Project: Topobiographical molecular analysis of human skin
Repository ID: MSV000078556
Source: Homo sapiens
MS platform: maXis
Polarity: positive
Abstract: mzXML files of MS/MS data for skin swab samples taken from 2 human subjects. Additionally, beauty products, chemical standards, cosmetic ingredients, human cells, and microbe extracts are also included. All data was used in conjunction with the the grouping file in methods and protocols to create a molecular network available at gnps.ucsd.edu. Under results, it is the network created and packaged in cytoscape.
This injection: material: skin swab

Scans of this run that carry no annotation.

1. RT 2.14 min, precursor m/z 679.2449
strong (>30%): 337.102 365.134
medium (5-30%): 149.061 338.107 339.109 366.141 367.137 403.157 539.271
weak (<5%): 137.058 144.005 145.004 179.945 189.083 230.980 243.100 263.018 275.053 295.104 307.112 307.172 315.168 326.164 335.182 363.158 369.233 403.189 408.014 409.159 417.132 419.031 438.164 443.181 490.557 530.200 591.127

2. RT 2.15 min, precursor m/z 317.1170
strong (>30%): 149.059
medium (5-30%): 105.032 106.037 109.065 119.050 135.043 150.063 153.049 161.026 171.097 173.134 178.094 179.040 191.005 194.058 195.056 197.082 204.083 204.146 209.080 211.086 217.058 220.062 221.078 227.086 236.078 248.047 251.091 260.076 261.032 262.103 263.093 270.100 281.105 315.065 315.118

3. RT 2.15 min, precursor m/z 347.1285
strong (>30%): 185.081
medium (5-30%): 110.034 111.043 125.058 139.039 153.054 154.061 155.030 170.057 186.084 283.134
weak (<5%): 92.995 107.085 110.977 113.067 127.041 134.034 163.079 167.104 168.864 185.154 187.085 187.105 195.068 217.011 219.137 235.077 249.098 255.181 257.246 275.123 284.078 303.120 307.151 328.200 329.098

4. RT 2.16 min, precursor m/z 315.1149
strong (>30%): 105.032 149.059
medium (5-30%): 102.088 110.049 125.060 133.026 139.041 150.064 152.050 165.055 166.065 169.053 173.969 181.089 185.086 194.058 209.079 221.087 223.091 235.099 251.082 251.123 252.084 263.088 281.100 283.101 297.184
weak (<5%): 106.035 111.076 124.048 159.114 191.035 227.094 233.075 271.167 273.046

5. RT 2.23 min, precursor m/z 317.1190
strong (>30%): 105.032 149.059 194.057 209.081 263.089 281.100
medium (5-30%): 94.043 98.978 106.037 107.046 122.033 123.077 133.068 139.038 150.062 151.039 159.089 167.070 179.035 185.082 189.051 197.080 198.086 203.071 208.070 210.083 221.082 222.083 223.092 227.090 228.096 251.093 253.104 254.108 268.070 282.101

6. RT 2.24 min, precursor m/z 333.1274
strong (>30%): 105.032 149.059
medium (5-30%): 98.974 106.036 107.038 119.085 123.045 137.061 147.046 150.061 157.062 160.137 167.067 173.122 180.957 183.114 185.081 203.113 211.086 218.199 223.048 226.105 235.113 242.992 243.066 246.038 257.071 268.072 273.100 277.078 277.119 290.098 303.119 304.141 315.090
weak (<5%): 188.071

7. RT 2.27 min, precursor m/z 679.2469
strong (>30%): 337.104 365.134 366.138
medium (5-30%): 240.010 338.109 367.138
weak (<5%): 105.032 131.078 199.132 205.045 244.161 251.050 255.054 263.034 280.121 289.080 295.196 312.129 338.059 339.138 352.051 389.091 389.738 393.001 469.007 470.144 493.075 519.964 522.619 551.645 563.655 619.223 673.967

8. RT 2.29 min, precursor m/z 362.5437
strong (>30%): 105.033 163.074
medium (5-30%): 115.037 117.065 129.102 131.089 135.130 139.076 158.108 164.079 171.112 186.123 188.985 193.082 194.014 211.069 219.007 219.066 221.078 221.110 230.071 232.078 243.081 243.134 245.076 250.084 262.158 299.127 311.195 319.066 321.111 329.087 330.105 343.148 344.153 360.253

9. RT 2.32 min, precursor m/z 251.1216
strong (>30%): 251.124
medium (5-30%): 95.052 139.074 141.066 149.100 175.148 178.046 178.065 187.077 203.079 204.058 209.078 211.014 218.029 231.119 235.101 240.112 249.029 249.109
weak (<5%): 97.030 112.991 128.987 146.104 159.078 191.101 194.081 202.063 217.017 235.144

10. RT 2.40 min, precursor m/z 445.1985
strong (>30%): 265.142
medium (5-30%): 91.061 111.048 120.083 121.063 128.065 135.006 139.041 142.074 145.062 145.102 147.080 155.104 167.105 172.088 173.095 179.040 181.051 183.117 186.129 189.089 193.080 217.118 247.131 257.010 266.140 303.202 320.107 324.096 328.071 332.163 343.163 349.137 385.113 387.140 443.177

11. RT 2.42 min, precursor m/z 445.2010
strong (>30%): 265.143
medium (5-30%): 105.031 105.071 111.044 117.067 119.084 121.100 123.084 131.048 132.100 135.086 145.065 149.098 158.073 159.079 163.106 172.992 175.014 181.046 181.064 187.107 193.084 215.106 220.099 233.078 247.132 256.030 261.106 265.238 266.147 270.097 282.068 283.159 287.146 305.192 408.247

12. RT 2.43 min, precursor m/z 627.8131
strong (>30%): 627.818
medium (5-30%): 110.071 229.118 253.090 283.150 284.150 365.135 366.137 390.714 458.229 480.216 481.225 503.785 577.270
weak (<5%): 106.051 123.082 129.066 185.164 215.102 221.069 232.087 244.133 251.091 265.149 313.160 337.210 348.177 352.161 365.196 402.700 448.738 536.246 547.925 551.294 579.286 625.279

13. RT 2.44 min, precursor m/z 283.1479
strong (>30%): 283.149
medium (5-30%): 91.052 105.031 105.068 115.977 121.103 127.039 128.068 129.087 131.085 133.033 141.069 148.986 153.088 156.077 163.073 187.142 193.065 195.137 204.072 204.111 206.079 216.204 217.161 219.031 222.078 223.161 224.869 229.116 243.230 244.230 247.237 263.083 265.142 266.259 281.137

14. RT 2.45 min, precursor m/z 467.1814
strong (>30%): 467.187
medium (5-30%): 109.061 143.002 147.075 153.132 167.074 178.997 180.031 189.108 191.054 225.089 227.005 229.152 245.110 249.066 250.078 251.132 255.127 265.141 266.083 267.147 272.091 293.038 323.091 327.041 333.055 347.137 367.104 374.146 381.112 387.128 409.091 419.104 419.205 464.183 465.272

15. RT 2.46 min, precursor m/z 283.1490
strong (>30%): 265.138 281.136 283.152
medium (5-30%): 111.042 117.005 122.032 122.071 123.082 127.037 127.106 136.028 137.027 139.038 173.133 177.013 181.163 188.980 194.020 201.182 211.091 218.117 223.134 224.044 227.077 235.135 242.084 247.129 249.054 251.088 254.099 259.073 260.089 261.079 263.089 265.098 268.274

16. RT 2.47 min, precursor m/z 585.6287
strong (>30%): 585.635
medium (5-30%): 110.070 126.054 129.102 171.076 186.122 187.106 199.066 209.083 215.108 253.090 267.155 281.092 281.127 334.153 343.101 352.159 368.199 480.220 580.310
weak (<5%): 163.081 183.114 256.131 262.142 333.676 335.086 347.685 359.171 360.198 365.132 389.703 425.740 475.778 490.746 547.185 574.692

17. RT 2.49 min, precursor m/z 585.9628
strong (>30%): 585.969
medium (5-30%): 102.055 110.064 129.102 165.060 170.104 171.072 181.049 186.126 229.115 234.087 238.138 244.129 245.072 249.114 253.094 274.124 284.151 297.177 322.120 333.679 337.106 346.156 365.135 471.861 472.051 480.243 482.245 498.661 503.771 522.278 531.804 568.252 578.272 578.630 584.234

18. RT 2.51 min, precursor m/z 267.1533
strong (>30%): 249.111 267.156
medium (5-30%): 109.098 113.096 115.056 125.095 128.059 133.051 139.050 140.965 141.068 161.056 161.094 163.111 173.096 174.065 177.169 179.034 184.070 187.073 187.099 189.126 193.082 207.099 208.102 214.127 231.101 234.087 235.129 238.080 247.028 249.145 250.114 252.119 265.106 265.141

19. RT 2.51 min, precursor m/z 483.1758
strong (>30%): 181.050
medium (5-30%): 107.044 137.061 138.059 140.047 151.041 153.051 175.066 182.050 205.077 207.099 225.122 231.068 234.118 236.078 237.117 239.095 257.128 267.156 269.128 281.087 283.081 297.107 307.098 307.137 313.087 316.121 317.101 325.086 346.182 367.108 455.130 462.262 463.143 467.129 467.926

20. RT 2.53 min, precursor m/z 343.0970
strong (>30%): 105.033 163.075 181.048
medium (5-30%): 106.039 155.070 162.913 163.119 164.076 182.053 199.058 211.132 226.099 298.701 325.099 326.096 332.797 341.189
weak (<5%): 108.033 125.064 141.095 145.100 153.017 156.067 162.857 165.094 171.065 194.067 210.068 211.104 225.115 227.179 251.037 257.249 261.122 264.012 285.043

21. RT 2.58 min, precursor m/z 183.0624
strong (>30%): 123.043 140.046 153.055 155.069 183.064
medium (5-30%): 95.012 95.048 97.968 107.011 108.020 110.045 111.046 112.013 113.966 123.115 124.049 125.037 125.059 127.038 141.050 141.086 141.957 149.095 154.062 156.035 156.071 162.057 165.093 167.108 167.145 170.058 171.072 173.088 175.061 181.050 181.089

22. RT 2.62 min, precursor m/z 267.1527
strong (>30%): 249.111 265.140 267.155
medium (5-30%): 99.041 103.055 107.048 114.048 115.053 116.062 117.067 128.059 135.052 141.068 145.062 149.139 151.075 155.064 157.062 159.077 161.058 161.094 163.038 167.103 168.072 180.092 187.078 189.090 193.088 207.100 215.062 216.081 219.098 245.144 250.113 251.166 258.076

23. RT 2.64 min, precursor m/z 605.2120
strong (>30%): 365.135 605.219
medium (5-30%): 132.108 139.034 167.074 173.049 186.123 195.079 216.081 250.113 261.110 265.105 265.137 267.155 293.134 337.100 343.116 366.135 401.116 434.153 526.056 602.709
weak (<5%): 159.082 163.072 207.097 208.156 226.021 263.128 327.199 330.141 332.123 427.158 442.093 482.182 521.175 521.701

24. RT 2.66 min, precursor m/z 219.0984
strong (>30%): 189.091 219.101
medium (5-30%): 95.085 105.032 111.042 115.055 115.075 117.065 117.085 122.102 128.061 129.070 130.076 131.971 133.100 139.055 139.076 143.033 145.063 155.070 157.065 158.074 159.045 159.080 161.086 169.070 170.066 173.119 174.066 175.073 190.097 191.108 201.089 202.103 204.092 217.105

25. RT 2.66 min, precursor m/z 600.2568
strong (>30%): 249.111 267.121
medium (5-30%): 129.105 132.092 145.062 158.073 159.092 161.081 161.099 187.074 190.099 201.058 201.092 204.074 205.056 207.102 208.021 219.106 223.084 223.143 224.026 250.113 251.118 265.137 283.151 287.166 294.114 337.105 338.109 362.123 365.132 405.224 446.065 560.529 573.534 595.044

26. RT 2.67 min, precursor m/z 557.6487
strong (>30%): 181.049 182.052 197.078 343.103 365.131 557.653
medium (5-30%): 151.041 153.049 159.137 199.061 200.135 213.072 221.039 247.125 256.112 271.212 280.201 285.139 290.145 301.119 301.201 311.223 313.093 319.115 325.089 337.105 341.111 344.110 397.384 417.141 418.063 433.181 462.151 468.262 537.228 547.306

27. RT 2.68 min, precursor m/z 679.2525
strong (>30%): 337.105 365.134 366.139
medium (5-30%): 197.078 249.098 338.102 353.188 367.145 367.201 369.225
weak (<5%): 105.035 123.042 137.058 151.043 163.033 169.042 199.039 202.077 291.029 309.112 315.062 320.121 337.003 337.164 339.175 365.027 374.135 383.215 400.165 419.124 532.129 539.082 544.106 547.330 553.098 558.343

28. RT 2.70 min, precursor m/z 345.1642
strong (>30%): 105.033 163.074 181.048
medium (5-30%): 97.033 106.038 110.032 123.084 137.058 151.073 153.052 162.944 164.076 170.068 182.053 245.100 280.138 293.174 295.194 325.092 327.153 343.103
weak (<5%): 105.066 130.980 131.046 133.061 206.073 213.046 222.146 239.053 239.133 270.882 272.084 282.078 282.105 299.089 315.111

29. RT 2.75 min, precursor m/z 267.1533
strong (>30%): 267.156
medium (5-30%): 249.111 265.141
weak (<5%): 115.057 121.099 122.099 127.075 128.060 133.104 135.077 137.127 141.090 151.036 153.091 159.124 161.099 163.010 167.143 190.069 191.104 193.086 197.047 205.118 209.121 210.149 219.037 221.113 225.113 225.991 229.080 231.136 247.133 248.057 249.146 250.110 265.105

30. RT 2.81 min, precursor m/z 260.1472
strong (>30%): 260.149
medium (5-30%): 115.052 119.033 121.103 125.095 127.109 127.131 133.051 143.106 144.110 145.052 151.111 160.059 165.123 171.104 172.036 173.034 174.134 175.098 182.103 186.082 188.055 189.111 197.069 197.108 199.129 209.150 210.154 219.089 221.016 223.125 227.130 227.164 243.115 245.137 251.138

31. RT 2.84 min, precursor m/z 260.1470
strong (>30%): 209.157 260.150
medium (5-30%): 103.074 105.033 106.040 109.065 109.100 121.030 125.095 136.091 143.109 149.100 149.134 160.060 168.105 169.058 171.101 173.133 191.037 191.140 192.152 199.128 205.084 207.139 208.110 208.142 213.755 217.051 218.099 222.018 227.129 227.163 230.068 244.158 245.135 257.259

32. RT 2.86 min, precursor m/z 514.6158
strong (>30%): 267.156 268.159
medium (5-30%): 143.117 171.112 181.048 211.097 224.178 330.090 343.097 431.056 432.676 457.934 458.279
weak (<5%): 114.056 187.075 202.049 214.116 239.148 250.112 259.112 260.105 269.161 281.198 298.677 299.211 306.106 329.076 349.162 394.285 432.184 470.923 471.263 481.186 485.344 488.274 509.283

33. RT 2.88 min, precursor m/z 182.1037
strong (>30%): 163.133
medium (5-30%): 107.070 164.136 182.106
weak (<5%): 88.043 89.059 95.049 95.088 109.066 113.033 116.054 123.078 123.116 125.098 141.957 145.016 145.120 148.041 151.071 154.072 159.968 160.075 163.029 165.087 165.136 180.072 180.159

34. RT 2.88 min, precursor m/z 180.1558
strong (>30%): 107.069 147.043 161.060 163.133
medium (5-30%): 89.039 98.974 101.095 101.953 105.072 107.051 108.021 108.074 112.988 116.967 119.052 120.052 123.042 126.042 135.079 136.048 137.093 140.048 141.130 141.963 145.097 148.046 150.048 151.041 152.077 153.057 153.078 154.076 160.068 163.028 164.142 171.067

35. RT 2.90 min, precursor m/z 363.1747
strong (>30%): 137.059 163.074
medium (5-30%): 98.976 99.047 105.034 106.037 115.052 119.049 122.036 125.028 129.066 131.049 132.967 133.063 147.082 151.036 159.084 164.079 165.078 167.068 181.050 181.080 181.126 221.024 263.103 265.147 265.176 275.146 282.087 291.096 295.130 327.154 328.167 333.127 361.189 363.175

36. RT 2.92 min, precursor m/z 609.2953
strong (>30%): 267.156
medium (5-30%): 268.159 365.135 365.195 366.140
weak (<5%): 173.057 191.104 219.090 235.092 265.146 269.161 271.052 278.118 292.160 293.082 293.167 300.973 307.150 307.179 309.168 310.147 313.071 363.178 365.901 367.202 368.199 375.132 421.255 448.150 448.208 510.132 538.140 543.568 559.701 571.232 598.988

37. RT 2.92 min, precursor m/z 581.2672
strong (>30%): 267.156
medium (5-30%): 261.045 268.159 279.104 317.065 337.102 401.160
weak (<5%): 111.080 133.033 187.075 202.080 205.087 250.059 265.139 276.085 285.132 287.052 295.972 304.068 319.086 321.137 323.095 327.120 335.221 337.160 339.169 360.087 402.160 417.079 435.094 443.516 471.131 481.166 496.599 543.555 564.226

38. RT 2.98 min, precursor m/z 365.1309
strong (>30%): 365.135
medium (5-30%): 236.139 243.104
weak (<5%): 119.046 119.083 121.039 124.076 129.057 135.082 148.047 149.054 155.028 181.123 182.088 189.116 197.078 205.084 209.155 210.123 211.133 218.123 229.137 240.164 248.016 279.157 287.109 291.193 298.017 301.173 306.204 321.153 322.191 331.355 347.200 363.134 363.210

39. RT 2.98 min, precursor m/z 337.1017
strong (>30%): 337.104
medium (5-30%): 309.108 335.182
weak (<5%): 107.046 108.039 111.117 119.050 127.086 146.091 146.983 149.100 150.068 155.032 157.025 163.078 164.050 167.019 177.054 184.084 199.070 211.094 219.140 228.121 235.174 236.123 245.066 246.085 249.060 251.075 261.145 264.128 265.115 283.159 306.113 306.823 319.176

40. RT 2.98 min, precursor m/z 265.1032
strong (>30%): 102.045 115.055 173.057 205.085 209.117 217.087 249.148 263.128
medium (5-30%): 91.053 95.087 107.085 111.080 117.065 124.083 128.058 128.079 131.046 131.085 139.076 139.106 145.064 147.046 161.094 171.104 174.061 175.076 182.056 190.061 191.090 203.073 208.104 218.088 231.139 235.065 235.091 247.091
